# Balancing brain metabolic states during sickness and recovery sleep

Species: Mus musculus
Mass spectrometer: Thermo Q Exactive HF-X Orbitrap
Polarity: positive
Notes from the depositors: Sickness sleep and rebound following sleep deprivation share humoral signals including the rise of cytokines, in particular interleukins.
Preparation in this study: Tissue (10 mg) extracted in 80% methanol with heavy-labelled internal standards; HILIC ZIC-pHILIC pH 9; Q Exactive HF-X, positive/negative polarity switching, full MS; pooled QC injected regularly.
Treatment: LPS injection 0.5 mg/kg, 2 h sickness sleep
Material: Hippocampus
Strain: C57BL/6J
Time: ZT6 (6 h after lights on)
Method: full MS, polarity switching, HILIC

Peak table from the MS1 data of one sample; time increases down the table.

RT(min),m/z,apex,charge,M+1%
7.68,210.0796,2.4e5,-,-
7.70,91.0542,1.5e6,-,-
7.70,212.1206,1.1e6,-,-
7.70,275.1346,7.6e5,-,-
7.70,173.0208,6.0e5,-,-
7.70,213.0921,5.7e5,-,-
7.70,192.1295,4.9e5,-,-
7.70,162.7142,4.7e5,-,-
7.70,115.0865,4.5e5,-,-
7.70,161.5138,4.1e5,-,-
7.70,104.1069,4.0e5,-,-
7.70,104.0790,2.9e5,-,-
7.70,307.0956,2.7e5,-,-
7.70,161.1087,2.5e5,-,-
7.72,162.1164,4.5e6,1,8
7.72,123.0440,3.5e6,1,10
7.72,162.1298,3.3e6,-,-
7.72,125.0508,2.9e6,-,-
7.72,127.0759,2.6e6,-,-
7.72,119.0491,1.5e6,-,-
7.72,121.0558,1.4e6,-,-
7.72,438.1585,1.2e6,-,-
7.72,149.0508,1.2e6,-,-
7.72,93.0609,7.6e5,-,-
7.72,97.0559,5.7e5,-,-
7.72,350.1206,3.9e5,-,-
7.72,120.0718,3.8e5,-,-
7.72,219.1338,3.4e5,-,-
7.72,325.0347,3.3e5,-,-
7.72,280.1621,3.2e5,-,-
7.74,191.1050,5.1e6,-,-
7.74,144.0655,5.0e6,1,6
7.74,156.0743,2.2e6,-,-
7.74,98.0777,1.5e6,-,-
7.74,147.0440,1.4e6,1,13
7.74,269.0394,1.2e6,-,-
7.74,212.0705,1.1e6,-,-
7.74,101.0693,1.1e6,-,-
7.74,213.0948,9.0e5,-,-
7.74,84.0444,8.1e5,-,-
7.74,95.0491,7.3e5,-,-
7.74,375.1886,5.2e5,-,-
7.74,373.1817,4.4e5,-,-
7.74,393.1684,3.6e5,-,-
7.74,121.0647,3.5e5,-,-
7.74,129.0642,3.0e5,-,-
7.74,383.2090,3.0e5,-,-
7.74,183.0783,2.7e5,-,-
7.76,130.0675,4.7e6,-,-
7.76,144.0962,6.5e5,-,-
7.76,403.1958,6.3e5,-,-
7.76,182.0763,3.7e5,-,-
7.77,122.0811,4.8e6,-,-
7.77,315.1580,8.0e5,-,-
7.77,118.0650,5.2e5,-,-
7.77,279.1183,4.9e5,-,-
7.77,192.1134,4.6e5,-,-
7.77,195.1014,2.5e5,-,-
7.79,124.0869,5.1e6,-,-
7.79,276.1438,2.4e6,1,13
7.79,172.1696,1.6e6,1,14
7.79,202.1801,1.5e6,1,14
7.79,87.0441,2.9e5,-,-
7.79,226.1074,2.7e5,-,-
7.79,182.1903,2.4e5,-,-
7.81,134.1175,7.2e5,-,-
7.81,344.0906,4.1e5,-,-
7.83,166.0532,1.6e6,-,-
7.83,212.0893,9.2e5,-,-
7.83,250.0508,8.1e5,-,-
7.85,172.0670,4.4e6,-,-
7.85,86.0600,1.6e6,-,-
7.85,212.0894,9.7e5,-,-
7.85,156.0745,6.1e5,-,-
7.85,144.1019,4.4e5,-,-
7.85,155.0702,2.5e5,-,-
7.87,122.0843,7.1e5,-,-
7.87,313.9829,3.4e5,-,-
7.89,234.0769,2.9e6,-,-
7.89,176.9712,2.0e6,-,-
7.91,128.1070,4.8e6,-,-
7.91,217.1546,8.2e5,1,10
7.91,262.1283,5.4e5,-,-
7.94,192.0502,3.5e6,-,-
7.94,200.1128,5.0e5,-,-
7.94,104.0624,2.7e5,-,-
7.94,195.1228,2.5e5,-,-
7.96,205.0683,3.2e6,1,6
7.96,183.0864,2.2e6,-,-
7.96,246.1447,7.1e5,-,-
7.96,129.0546,4.5e5,-,-
7.96,111.0441,3.9e5,-,-
7.96,147.0652,2.6e5,-,-
7.96,398.1302,2.5e5,-,-
7.96,304.0863,2.5e5,-,-
7.98,282.1195,4.9e6,1,10
7.98,70.0652,3.5e5,-,-
7.98,378.1503,3.5e5,-,-
8.00,212.0700,9.0e5,-,-
8.00,90.0914,8.4e5,-,-
8.00,150.0775,5.0e5,-,-
8.00,219.0976,2.9e5,-,-
8.02,248.1127,8.9e5,-,-
8.02,350.1012,6.4e5,-,-
8.02,277.0892,2.8e5,-,-
8.04,130.1590,1.9e6,1,8
8.04,180.0866,7.2e5,-,-
8.04,272.1337,3.0e5,-,-
8.04,358.1703,2.5e5,-,-
8.06,192.0502,3.9e6,-,-
8.06,86.0600,1.7e6,-,-
8.06,151.0390,3.6e5,-,-
8.06,250.0920,2.8e5,-,-
8.08,413.1762,2.4e6,1,15
8.08,348.0688,1.4e6,-,-
8.08,641.2007,7.7e5,1,24
8.08,220.1906,7.2e5,-,-
8.08,543.1826,7.1e5,1,23
8.08,197.0445,5.6e5,-,-
8.08,214.0707,4.5e5,-,-
8.10,322.1064,1.9e6,1,12
8.10,121.0284,1.2e6,-,-
8.10,256.0813,7.1e5,1,20
8.10,163.0753,3.3e5,-,-
8.10,196.0605,3.2e5,-,-
8.10,232.0814,3.0e5,-,-
8.11,314.0842,8.6e5,-,-
8.11,212.1190,8.4e5,-,-
8.11,171.0958,3.8e5,-,-
8.11,395.1657,3.4e5,-,-
8.11,179.0338,2.6e5,-,-
8.13,112.0757,4.7e5,-,-
8.13,203.0546,2.9e5,-,-
8.15,132.1019,2.4e6,-,-
8.15,210.0610,2.1e6,-,-
8.15,157.1223,4.1e5,-,-
8.15,176.1281,3.5e5,-,-
8.15,132.0655,3.1e5,-,-
8.17,192.0502,5.4e6,-,-
8.21,124.0870,4.7e6,-,-
8.21,144.9822,2.2e6,-,-
8.21,176.0918,1.4e6,-,-
8.21,146.9803,1.0e6,-,-
8.21,350.1206,7.6e5,-,-
8.21,148.0604,5.1e5,-,-
8.23,385.1284,2.4e6,1,15
8.23,174.0397,1.4e6,-,-
8.23,212.0706,8.3e5,-,-
8.25,176.9713,2.9e6,-,-
8.25,210.0610,2.5e6,1,6
8.25,90.0550,4.6e5,-,-
8.25,254.9484,3.3e5,-,-
8.25,146.0448,2.7e5,-,-
8.25,380.9719,2.7e5,-,-
8.26,263.0735,3.0e6,-,-
8.26,308.0908,2.6e6,-,-
8.26,74.0600,2.4e6,-,-
8.26,134.0812,1.6e6,-,-
8.26,193.9978,9.0e5,-,-
8.26,194.0659,8.5e5,-,-
8.26,279.0473,2.7e5,-,-
8.26,255.0164,2.7e5,-,-
8.28,132.1019,4.1e6,1,7
8.28,169.0495,8.2e5,-,-
8.28,364.1169,7.7e5,1,15
8.28,298.0393,7.5e5,-,-
8.28,97.0284,7.2e5,-,-
8.28,240.1076,3.5e5,-,-
8.28,376.0165,3.5e5,-,-
8.28,384.1496,3.1e5,-,-
8.30,290.1344,1.2e6,1,16
8.30,187.0601,8.9e5,1,14
8.30,223.0811,7.5e5,-,-
8.30,263.0023,4.9e5,-,-
8.30,168.0767,4.1e5,-,-
8.30,284.0796,2.9e5,-,-
8.30,104.0620,2.7e5,-,-
8.30,365.1052,2.7e5,-,-
8.30,302.9948,2.5e5,-,-
8.32,360.1496,1.1e6,1,13
8.32,361.0568,1.0e6,-,-
8.32,574.0941,9.3e5,-,-
8.32,198.9532,7.3e5,-,-
8.32,383.0389,5.2e5,-,-
8.32,233.1496,5.1e5,-,-
8.32,199.0213,4.6e5,-,-
8.32,205.0707,3.0e5,-,-
8.32,119.0855,3.0e5,-,-
8.32,264.0767,2.9e5,-,-
8.32,309.0940,2.9e5,-,-
8.32,622.7875,2.8e5,-,-
8.32,447.0914,2.5e5,-,-
8.34,265.0850,2.6e6,1,11
8.34,116.0706,2.4e6,-,-
8.34,480.1149,6.9e5,-,-
8.34,146.1176,5.3e5,-,-
8.34,161.0921,5.1e5,-,-
8.34,166.0863,2.8e5,-,-
8.34,104.0793,2.6e5,-,-
8.36,78.0671,2.0e6,-,-
